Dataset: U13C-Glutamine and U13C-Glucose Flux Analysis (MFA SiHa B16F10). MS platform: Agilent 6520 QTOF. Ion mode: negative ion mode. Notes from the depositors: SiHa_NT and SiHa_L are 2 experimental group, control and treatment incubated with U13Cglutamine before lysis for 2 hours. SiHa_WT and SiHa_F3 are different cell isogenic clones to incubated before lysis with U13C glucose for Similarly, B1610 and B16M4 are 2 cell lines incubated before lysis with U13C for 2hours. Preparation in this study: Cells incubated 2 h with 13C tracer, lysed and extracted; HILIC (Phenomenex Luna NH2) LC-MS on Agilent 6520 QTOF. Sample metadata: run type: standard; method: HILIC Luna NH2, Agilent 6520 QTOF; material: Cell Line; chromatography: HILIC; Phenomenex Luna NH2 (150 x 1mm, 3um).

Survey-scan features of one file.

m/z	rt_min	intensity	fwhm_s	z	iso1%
465.154	3.65	1.5e3	6	-	-
443.132	3.65	1.5e3	7	-	-
277.120	3.65	1.4e3	41	-	-
257.073	3.67	1.4e3	8	-	-
304.064	3.67	1.1e3	13	-	-
351.100	3.68	1.2e3	28	-	-
345.089	3.70	1.7e3	10	-	-
258.923	3.70	1.2e3	21	-	-
326.030	3.72	9.9e2	16	-	-
194.907	3.73	1.6e3	35	-	-
212.079	3.73	1.1e3	72	-	-
312.989	3.75	2.1e3	234	-	-
202.055	3.75	1.6e3	91	-	-
286.915	3.75	1.3e3	7	-	-
291.101	3.78	2.3e3	64	-	-
233.048	3.78	1.4e3	18	-	-
407.157	3.80	1.1e3	11	-	-
313.036	3.82	1.8e3	13	-	-
345.093	3.83	1.8e3	37	-	-
327.033	3.83	1.1e3	6	-	-
429.130	3.85	1.3e3	19	-	-
309.280	3.87	1.5e3	18	-	-
390.022	3.87	1.4e3	46	-	-
468.995	3.87	1.3e3	54	1	31
337.312	3.87	1.2e3	14	1	30
406.165	3.88	1.5e3	18	-	-
377.272	3.88	1.4e3	18	1	35
174.059	3.92	1.5e3	9	-	-
274.057	3.93	1.8e3	15	-	-
339.328	3.93	1.5e3	22	-	-
242.084	3.93	1.3e3	29	-	-
465.169	3.95	1.7e3	6	-	-
257.078	3.95	1.5e3	18	-	-
509.350	3.97	1.3e3	20	-	-
495.338	3.98	2.1e3	20	1	35
345.088	3.98	1.8e3	14	-	-
365.113	3.98	1.0e3	29	-	-
294.891	3.98	1.0e3	46	-	-
409.236	4.00	1.5e3	23	-	-
297.280	4.00	1.4e3	14	-	-
